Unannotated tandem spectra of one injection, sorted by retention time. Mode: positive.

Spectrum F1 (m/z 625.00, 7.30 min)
strong (>30%): 361.240 495.127 376.264
medium (5-30%): 362.244 465.305 505.335 496.130 377.267 346.217 499.295 341.173 211.112 466.310 351.157

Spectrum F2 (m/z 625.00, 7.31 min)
strong (>30%): 361.240 495.126 465.310 376.264 505.335
medium (5-30%): 362.244 496.130 466.314 341.172 351.157 377.267 346.217 499.296 313.180

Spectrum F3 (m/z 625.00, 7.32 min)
strong (>30%): 465.311 505.335 495.126 361.240
medium (5-30%): 466.314 376.264 351.158 341.172 506.338 431.261 211.112 313.180 299.200 362.244

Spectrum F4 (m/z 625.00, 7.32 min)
strong (>30%): 505.335 465.311 466.314
medium (5-30%): 495.126 299.200 341.173 620.338 506.338 361.240 351.158 431.261 313.180 211.112 620.838

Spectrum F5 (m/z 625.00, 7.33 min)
strong (>30%): 505.335 465.311 299.201
medium (5-30%): 620.336 506.338 281.190 341.173 431.261 348.173 466.313 313.181 620.839 211.112 569.216

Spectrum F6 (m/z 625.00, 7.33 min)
strong (>30%): 505.334 299.200
medium (5-30%): 281.190 506.338 620.337 465.311 348.172 341.174 211.112 313.180 431.261 569.212 620.839 337.142

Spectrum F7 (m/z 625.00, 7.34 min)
strong (>30%): 505.335 299.201
medium (5-30%): 506.339 281.190 211.112 337.143 313.180 348.173 569.212 431.261 341.174 620.338 300.204 481.222

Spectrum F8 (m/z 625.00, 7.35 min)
strong (>30%): 505.335
medium (5-30%): 299.201 506.338 211.112 281.190 481.221 337.143 313.180 569.210 511.158 431.261 207.066 348.171 341.173

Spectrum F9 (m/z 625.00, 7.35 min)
strong (>30%): 505.335
medium (5-30%): 506.338 511.158 211.112 299.201 436.210 481.220 313.181 281.189 207.067 337.142 569.209 280.172 149.024

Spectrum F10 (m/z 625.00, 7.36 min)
strong (>30%): 505.335 511.158
medium (5-30%): 436.210 506.339 211.112 481.221 512.162 207.066 299.201 280.172 265.107 313.181 149.024 509.308

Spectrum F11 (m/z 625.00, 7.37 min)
strong (>30%): 505.335 511.158
medium (5-30%): 436.210 211.112 506.339 512.162 509.309 481.221 207.067 265.108 355.082 149.024 280.171 471.166

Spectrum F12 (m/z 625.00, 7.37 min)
strong (>30%): 511.158 505.335
medium (5-30%): 509.308 512.161 506.338 436.210 211.112 265.107 207.066 355.082 149.024 471.166 481.221 189.056

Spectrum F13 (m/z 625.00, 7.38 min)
strong (>30%): 505.335 511.158
medium (5-30%): 509.308 506.338 512.161 211.112 265.108 207.066 436.210 149.024 355.082 471.166 465.311 189.055

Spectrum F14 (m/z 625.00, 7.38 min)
strong (>30%): 505.335 511.157
medium (5-30%): 506.338 509.308 465.311 211.112 512.161 402.337 207.066 265.108 149.023 313.181 355.081 436.211

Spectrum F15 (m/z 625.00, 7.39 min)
strong (>30%): 505.335 511.158
medium (5-30%): 506.339 402.337 465.311 211.112 509.307 512.161 313.181 207.066 294.186 149.024 403.340 549.361

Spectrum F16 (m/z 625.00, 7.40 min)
strong (>30%): 505.334 511.157
medium (5-30%): 402.337 506.338 211.112 465.311 313.181 294.186 207.065 512.161 549.360 403.339 353.173 509.308

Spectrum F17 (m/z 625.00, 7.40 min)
strong (>30%): 505.335 511.158
medium (5-30%): 506.338 402.337 211.112 512.161 313.182 207.066 149.024 265.107 465.311 549.361 353.172 294.186

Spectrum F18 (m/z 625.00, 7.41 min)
strong (>30%): 511.158 505.335
medium (5-30%): 512.161 506.338 211.112 207.066 265.108 149.023 355.081 313.182 402.336 353.173 189.056 471.165

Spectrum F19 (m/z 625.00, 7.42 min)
strong (>30%): 511.157 505.335
medium (5-30%): 512.161 207.066 265.108 149.024 355.081 211.112 506.338 353.172 471.165 189.056 313.181 297.040

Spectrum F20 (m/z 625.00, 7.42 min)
strong (>30%): 511.158 505.335
medium (5-30%): 512.161 353.173 207.066 265.108 149.024 211.112 355.082 471.166 189.056 413.179 297.040 506.338

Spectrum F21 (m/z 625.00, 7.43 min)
strong (>30%): 511.158
medium (5-30%): 505.336 512.162 353.173 413.179 207.066 211.112 265.108 435.236 149.023 355.081 549.361 471.166 189.056

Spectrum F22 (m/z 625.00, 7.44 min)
strong (>30%): 511.157 413.178 505.335
medium (5-30%): 435.236 512.161 353.172 211.112 207.066 149.024 549.361 583.237 265.108 553.334 313.180

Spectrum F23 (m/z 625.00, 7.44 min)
strong (>30%): 511.158 413.178 553.335 435.236 505.335 211.112
medium (5-30%): 353.173 512.161 549.362 207.066 583.239 149.024 313.180 112.112

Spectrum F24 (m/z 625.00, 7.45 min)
strong (>30%): 511.158 553.334 413.178 505.334 211.112 435.236
medium (5-30%): 207.065 554.338 549.360 512.161 353.173 149.024 313.181 583.238

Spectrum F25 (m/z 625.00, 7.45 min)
strong (>30%): 511.158 553.335 413.179 211.112 379.200 505.335
medium (5-30%): 554.337 297.185 549.361 207.066 512.161 149.024 299.199 380.259

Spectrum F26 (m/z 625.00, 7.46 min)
strong (>30%): 511.158 553.334 379.200
medium (5-30%): 211.112 297.186 538.389 479.326 512.161 207.066 413.178 149.024 549.361 505.334 299.200

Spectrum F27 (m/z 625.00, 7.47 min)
strong (>30%): 511.158 479.326 538.389
medium (5-30%): 379.200 211.112 553.333 512.161 297.185 421.256 207.066 149.023 299.199 549.360 505.334

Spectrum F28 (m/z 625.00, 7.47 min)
strong (>30%): 511.158 479.326 538.389 211.111
medium (5-30%): 512.161 379.200 207.066 421.256 299.200 310.180 549.360 149.024 297.185 593.386

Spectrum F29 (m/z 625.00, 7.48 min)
strong (>30%): 511.158 321.146 479.326 538.388 211.075 211.112 299.199
medium (5-30%): 399.200 207.066 547.273 310.181 512.161 503.318 593.386

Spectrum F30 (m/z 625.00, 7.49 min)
strong (>30%): 321.146 211.076 511.157 399.199 351.157
medium (5-30%): 211.112 503.319 547.273 299.199 593.386 499.295 322.150 207.066 479.326

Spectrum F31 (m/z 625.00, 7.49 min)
strong (>30%): 321.146 351.157 211.076 399.199
medium (5-30%): 503.318 211.112 322.149 547.274 299.201 593.387 499.296 327.144 511.159 207.067

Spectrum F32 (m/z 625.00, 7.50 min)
strong (>30%): 321.147 351.157 211.076 399.199
medium (5-30%): 353.172 503.318 352.160 322.149 211.112 593.388 189.091 283.170 299.201 327.143

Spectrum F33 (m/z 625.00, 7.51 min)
strong (>30%): 351.157 321.147 353.172
medium (5-30%): 503.319 189.091 352.160 211.076 399.200 283.170 211.112 597.360 322.150 593.387 265.159

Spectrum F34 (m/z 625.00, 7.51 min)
strong (>30%): 351.157 353.172 321.147
medium (5-30%): 597.361 189.091 283.170 503.319 352.160 211.112 354.176 313.180 175.075 593.389 399.200

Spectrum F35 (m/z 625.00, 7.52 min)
strong (>30%): 353.173 351.157 597.361 321.147 283.170 503.319
medium (5-30%): 189.091 354.176 211.112 313.181 352.160 315.195 390.204 128.062

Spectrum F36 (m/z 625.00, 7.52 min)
strong (>30%): 353.173 351.157 597.360 315.196 503.319 283.170
medium (5-30%): 378.279 189.091 211.112 321.146 390.204 354.176 313.180 299.200

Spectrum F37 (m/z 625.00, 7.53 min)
strong (>30%): 353.172 378.279 315.195 503.319 351.157 211.112 283.170 597.360
medium (5-30%): 479.261 390.204 189.090 313.181 354.176 296.201

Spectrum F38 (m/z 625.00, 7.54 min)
strong (>30%): 378.279 315.196 353.173 503.319 607.382 479.262 211.112 579.386 494.296 319.131 299.201
medium (5-30%): 296.202 283.171 589.370

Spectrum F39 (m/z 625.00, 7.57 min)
strong (>30%): 353.173 399.199
medium (5-30%): 354.176 211.112 465.282 607.382 400.203 189.091 299.201 539.213 556.435 591.298 313.179 579.385

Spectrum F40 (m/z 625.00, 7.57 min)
strong (>30%): 353.173 399.200
medium (5-30%): 354.177 211.112 189.091 400.204 269.190 465.282 339.123 195.117 313.180 299.201 539.213
weak (<5%): 165.071

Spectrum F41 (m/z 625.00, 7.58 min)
strong (>30%): 353.173 399.199
medium (5-30%): 354.176 189.091 211.112 269.191 195.117 339.122 400.204 313.180 165.070
weak (<5%): 333.105 299.201 251.179

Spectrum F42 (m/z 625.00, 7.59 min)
strong (>30%): 353.173
medium (5-30%): 399.199 354.177 189.091 269.191 211.112 195.117 339.122 313.180 165.071 333.104
weak (<5%): 400.203 251.180 299.201

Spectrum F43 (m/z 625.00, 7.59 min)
strong (>30%): 353.173
medium (5-30%): 354.176 399.199 189.091 269.191 211.112 195.117 339.122 313.180 299.201 165.070
weak (<5%): 333.105 251.180 171.080

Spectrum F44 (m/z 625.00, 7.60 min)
strong (>30%): 353.173
medium (5-30%): 211.112 354.176 189.091 269.191 399.199 195.117 299.201 339.122 313.180 335.162 437.197 165.070 333.105

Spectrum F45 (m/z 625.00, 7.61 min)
strong (>30%): 353.173 211.112
medium (5-30%): 354.176 299.201 335.162 189.091 437.195 269.191 313.180 279.094 201.046 399.199 207.066 195.117

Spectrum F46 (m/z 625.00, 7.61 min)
strong (>30%): 211.112 353.173 299.201 335.163 523.287
medium (5-30%): 437.197 201.047 279.094 354.176 313.180 457.256 207.067 409.184 165.070

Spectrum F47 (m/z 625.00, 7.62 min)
strong (>30%): 211.112 299.201 523.288 353.173 553.333 335.163
medium (5-30%): 457.256 145.101 279.094 201.048 84.960 351.157 281.191 207.066

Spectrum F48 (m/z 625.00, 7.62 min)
strong (>30%): 211.112 299.201 523.288 553.334 397.185 353.173 279.094 457.255
medium (5-30%): 281.191 201.047 145.101 379.202 335.163 279.173

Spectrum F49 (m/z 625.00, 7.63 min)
strong (>30%): 211.112 299.201 553.333 523.289 397.184 379.201 201.047 279.094 611.305 207.067 553.229
medium (5-30%): 84.960 281.191 279.173

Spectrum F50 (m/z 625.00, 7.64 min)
strong (>30%): 299.201 211.112 611.305 397.184 379.200 553.333 553.229 279.095 523.288 509.306 207.066 337.177 201.047 279.173

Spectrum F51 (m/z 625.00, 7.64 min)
strong (>30%): 211.112 611.305 509.308 299.201 587.116 337.178 207.066 397.184 553.228 279.094 149.024 379.199 201.047 367.152

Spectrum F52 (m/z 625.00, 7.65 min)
strong (>30%): 402.337 509.307 211.112 587.117 611.305 299.201 207.066 337.178 149.024 279.095 201.047
medium (5-30%): 403.341 397.184 229.049

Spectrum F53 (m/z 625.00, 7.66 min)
strong (>30%): 402.337
medium (5-30%): 587.116 403.341 211.112 509.309 299.200 611.306 207.066 149.024 337.178 229.049 266.191 112.112 588.121

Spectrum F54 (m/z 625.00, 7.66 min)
strong (>30%): 402.337
medium (5-30%): 403.340 587.117 211.112 299.201 509.308 384.326 207.066 149.024 112.112 351.157 229.050 611.313 335.162

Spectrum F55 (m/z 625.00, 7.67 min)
strong (>30%): 402.337
medium (5-30%): 351.157 403.341 211.111 299.201 384.326 587.118 112.113 207.066 352.160 229.049 397.184
weak (<5%): 335.162 149.024

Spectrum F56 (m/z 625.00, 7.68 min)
strong (>30%): 402.337 351.157
medium (5-30%): 403.340 352.161 211.112 399.198 312.196 299.201 397.184 207.066 229.050 384.326 353.170 112.113

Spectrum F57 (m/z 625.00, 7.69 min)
strong (>30%): 351.157 402.337
medium (5-30%): 399.199 352.161 211.111 312.196 301.216 381.174 299.200 403.341 567.313 397.184 597.358 207.067

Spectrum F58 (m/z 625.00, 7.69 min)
strong (>30%): 351.157 399.198 301.216
medium (5-30%): 381.172 352.161 211.112 312.196 567.313 329.136 402.336 299.199 425.138 302.220 397.183

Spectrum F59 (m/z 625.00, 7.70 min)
strong (>30%): 351.157 399.199 301.217 329.137 381.173
medium (5-30%): 211.112 567.314 352.161 312.196 425.138 299.200 400.202 302.220 105.034

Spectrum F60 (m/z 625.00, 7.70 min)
strong (>30%): 329.136 399.199 301.216 351.157 381.173
medium (5-30%): 105.034 330.140 211.112 400.203 425.137 567.314 299.200 302.220 312.196

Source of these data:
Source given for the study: cover crops
Sample: setting: hydroponic; method: UPLC T3 column, positive mode, Q-TOF DIA; material: root exudate
Dataset: CoverCrop RootExudates LCMS/MS DIA
